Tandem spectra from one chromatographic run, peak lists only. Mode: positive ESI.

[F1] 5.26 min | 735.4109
m/z 283.1501 intensiteit 100
m/z 703.3858 intensiteit 93
m/z 207.0994 intensiteit 89
m/z 359.2042 intensiteit 88
m/z 177.0887 intensiteit 72
m/z 704.3889 intensiteit 34
m/z 360.2074 intensiteit 19
m/z 253.1398 intensiteit 16
m/z 377.2150 intensiteit 15
m/z 208.1023 intensiteit 13
m/z 705.3923 intensiteit 13
m/z 673.3678 intensiteit 11
m/z 329.1927 intensiteit 9
m/z 284.1509 intensiteit 8
m/z 389.2156 intensiteit 7
m/z 674.3712 intensiteit 6
m/z 407.2257 intensiteit 4
m/z 178.0912 intensiteit 4
m/z 361.2062 intensiteit 4
m/z 378.2217 intensiteit 3
m/z 301.1580 intensiteit 3
m/z 254.1353 intensiteit 2
m/z 675.3785 intensiteit 2
m/z 313.1642 intensiteit 2
m/z 132.0014 intensiteit 2
m/z 163.0768 intensiteit 1
m/z 708.1851 intensiteit 1
m/z 529.1041 intensiteit 1

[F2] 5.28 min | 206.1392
m/z 206.1368 intensiteit 100
m/z 188.1239 intensiteit 18
m/z 189.0287 intensiteit 18
m/z 153.0161 intensiteit 15
m/z 143.9971 intensiteit 14
m/z 170.1127 intensiteit 12
m/z 188.0234 intensiteit 12
m/z 180.9825 intensiteit 11

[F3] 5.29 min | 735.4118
m/z 283.1506 intensiteit 100
m/z 359.2016 intensiteit 89
m/z 703.3826 intensiteit 78
m/z 207.0976 intensiteit 72
m/z 177.0872 intensiteit 57
m/z 360.2047 intensiteit 29
m/z 704.3887 intensiteit 28
m/z 673.3688 intensiteit 14
m/z 673.4082 intensiteit 13
m/z 377.2188 intensiteit 8
m/z 284.1539 intensiteit 8
m/z 359.1657 intensiteit 7
m/z 705.3835 intensiteit 7
m/z 389.2100 intensiteit 6
m/z 253.1427 intensiteit 6
m/z 178.0974 intensiteit 6
m/z 208.0901 intensiteit 5
m/z 377.1941 intensiteit 5
m/z 390.2085 intensiteit 4
m/z 407.2192 intensiteit 4
m/z 239.1220 intensiteit 4
m/z 392.2222 intensiteit 4
m/z 269.1374 intensiteit 4
m/z 207.1437 intensiteit 3
m/z 517.0027 intensiteit 3
m/z 674.3806 intensiteit 3
m/z 675.3824 intensiteit 3
m/z 378.1987 intensiteit 3

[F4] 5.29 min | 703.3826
m/z 207.0993 intensiteit 100
m/z 177.0855 intensiteit 93
m/z 283.1529 intensiteit 52
m/z 359.2079 intensiteit 42
m/z 465.1051 intensiteit 40
m/z 703.3837 intensiteit 35
m/z 673.3698 intensiteit 34
m/z 643.9993 intensiteit 30
m/z 640.4194 intensiteit 27
m/z 619.6967 intensiteit 26
m/z 600.8987 intensiteit 25
m/z 237.1058 intensiteit 24
m/z 518.1323 intensiteit 23
m/z 285.1649 intensiteit 23
m/z 301.1714 intensiteit 22
m/z 97.9925 intensiteit 20
m/z 437.2219 intensiteit 20
m/z 273.1752 intensiteit 20
m/z 571.9821 intensiteit 19
m/z 662.9888 intensiteit 18
m/z 587.3286 intensiteit 16
m/z 340.1387 intensiteit 16
m/z 645.8833 intensiteit 15
m/z 440.8260 intensiteit 15
m/z 284.1508 intensiteit 14
m/z 526.2562 intensiteit 14
m/z 603.1755 intensiteit 14
m/z 625.3666 intensiteit 13

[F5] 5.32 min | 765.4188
m/z 207.0972 intensiteit 100
m/z 359.2032 intensiteit 77
m/z 733.3862 intensiteit 60
m/z 283.1520 intensiteit 43
m/z 703.3717 intensiteit 27
m/z 253.1375 intensiteit 24
m/z 734.3624 intensiteit 24
m/z 329.2031 intensiteit 22
m/z 313.1692 intensiteit 15
m/z 679.4741 intensiteit 15
m/z 483.1774 intensiteit 15
m/z 704.3895 intensiteit 14
m/z 285.1459 intensiteit 14
m/z 377.2092 intensiteit 14
m/z 424.0105 intensiteit 14
m/z 178.1010 intensiteit 13
m/z 716.9973 intensiteit 12
m/z 284.1541 intensiteit 11
m/z 361.2099 intensiteit 11
m/z 606.5542 intensiteit 11
m/z 734.4203 intensiteit 11
m/z 377.2370 intensiteit 11
m/z 625.3591 intensiteit 11
m/z 687.0401 intensiteit 10
m/z 747.2722 intensiteit 10
m/z 246.8960 intensiteit 10
m/z 628.3406 intensiteit 10
m/z 315.1684 intensiteit 10

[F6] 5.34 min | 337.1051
m/z 337.1060 intensiteit 100
m/z 151.0727 intensiteit 20
m/z 335.3051 intensiteit 16
m/z 137.0542 intensiteit 16
m/z 240.9773 intensiteit 16
m/z 335.1983 intensiteit 16
m/z 335.2163 intensiteit 15
m/z 271.1572 intensiteit 14
m/z 261.9973 intensiteit 14
m/z 124.0384 intensiteit 14
m/z 207.1350 intensiteit 14
m/z 314.8526 intensiteit 14
m/z 325.1824 intensiteit 13
m/z 298.0274 intensiteit 13
m/z 296.0176 intensiteit 12
m/z 322.7546 intensiteit 12
m/z 173.0997 intensiteit 11
m/z 297.0423 intensiteit 10
m/z 314.2044 intensiteit 8

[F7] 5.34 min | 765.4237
m/z 207.0986 intensiteit 100
m/z 283.1498 intensiteit 90
m/z 177.0870 intensiteit 53
m/z 359.2050 intensiteit 43
m/z 733.3864 intensiteit 36
m/z 734.4086 intensiteit 20
m/z 253.1372 intensiteit 20
m/z 377.2212 intensiteit 19
m/z 246.9434 intensiteit 17
m/z 315.1788 intensiteit 16
m/z 208.0990 intensiteit 15
m/z 703.3896 intensiteit 15
m/z 301.1569 intensiteit 14
m/z 389.2245 intensiteit 13
m/z 464.0721 intensiteit 13
m/z 618.8323 intensiteit 11
m/z 361.2185 intensiteit 11
m/z 178.0835 intensiteit 11
m/z 335.0026 intensiteit 11
m/z 737.3788 intensiteit 10
m/z 628.3098 intensiteit 10
m/z 548.6002 intensiteit 10
m/z 659.6154 intensiteit 10
m/z 360.2130 intensiteit 9
m/z 673.3779 intensiteit 9
m/z 705.3771 intensiteit 9
m/z 465.2300 intensiteit 9
m/z 675.3592 intensiteit 9

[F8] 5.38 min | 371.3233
m/z 268.2660 intensiteit 100
m/z 371.3191 intensiteit 26
m/z 328.9212 intensiteit 25
m/z 369.2672 intensiteit 25
m/z 236.0408 intensiteit 22
m/z 123.1232 intensiteit 20
m/z 335.2743 intensiteit 18
m/z 147.0985 intensiteit 16
m/z 369.2356 intensiteit 15
m/z 196.9776 intensiteit 14
m/z 356.0551 intensiteit 13
m/z 211.0791 intensiteit 12
m/z 270.2644 intensiteit 11
m/z 281.9546 intensiteit 11
m/z 214.1082 intensiteit 10
m/z 244.0026 intensiteit 10
m/z 241.1468 intensiteit 9
m/z 269.2483 intensiteit 8
m/z 286.3065 intensiteit 4

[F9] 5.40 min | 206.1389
m/z 206.1396 intensiteit 100
m/z 185.6685 intensiteit 4

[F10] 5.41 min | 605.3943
m/z 523.0898 intensiteit 100
m/z 332.8523 intensiteit 97
m/z 563.0603 intensiteit 97
m/z 285.9909 intensiteit 91
m/z 486.8027 intensiteit 79
m/z 371.0225 intensiteit 73
m/z 459.3364 intensiteit 69
m/z 413.2842 intensiteit 67
m/z 295.1402 intensiteit 65
m/z 394.9668 intensiteit 59
m/z 393.8084 intensiteit 58
m/z 287.0088 intensiteit 57
m/z 487.1402 intensiteit 56
m/z 562.1882 intensiteit 56
m/z 376.7467 intensiteit 49
m/z 315.1717 intensiteit 46
m/z 379.9740 intensiteit 45
m/z 543.0303 intensiteit 44
m/z 547.9526 intensiteit 27

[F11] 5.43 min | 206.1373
m/z 206.1365 intensiteit 100
m/z 189.1210 intensiteit 24
m/z 187.0165 intensiteit 20
m/z 188.1322 intensiteit 16

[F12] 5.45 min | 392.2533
m/z 392.2586 intensiteit 100
m/z 308.1960 intensiteit 98
m/z 283.1547 intensiteit 48
m/z 207.1059 intensiteit 38
m/z 318.2491 intensiteit 30
m/z 166.0851 intensiteit 23
m/z 177.0913 intensiteit 23
m/z 217.2000 intensiteit 22
m/z 373.2791 intensiteit 21
m/z 351.0057 intensiteit 20
m/z 305.2871 intensiteit 19
m/z 223.1367 intensiteit 18
m/z 359.2080 intensiteit 17
m/z 212.0985 intensiteit 16
m/z 310.2029 intensiteit 15
m/z 123.0075 intensiteit 15
m/z 323.8936 intensiteit 15
m/z 374.2229 intensiteit 14
m/z 390.2801 intensiteit 14
m/z 289.1670 intensiteit 13
m/z 309.2014 intensiteit 13
m/z 374.2559 intensiteit 13
m/z 102.0890 intensiteit 13
m/z 357.1985 intensiteit 12
m/z 359.1750 intensiteit 12
m/z 291.1915 intensiteit 12
m/z 390.1404 intensiteit 11
m/z 239.0822 intensiteit 9

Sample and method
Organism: Homo sapiens
Acquired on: maXis
Study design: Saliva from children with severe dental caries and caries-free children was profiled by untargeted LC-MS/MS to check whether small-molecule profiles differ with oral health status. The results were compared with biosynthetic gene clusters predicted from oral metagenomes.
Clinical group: healthy, caries free
Extract: methanol-water (4:1)
Material: saliva
Dentition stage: Primary
Method: C18 reverse phase, ESI positive, maXis
Data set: Children Saliva
Keywords: Saliva Childhood Caries Health
Accession: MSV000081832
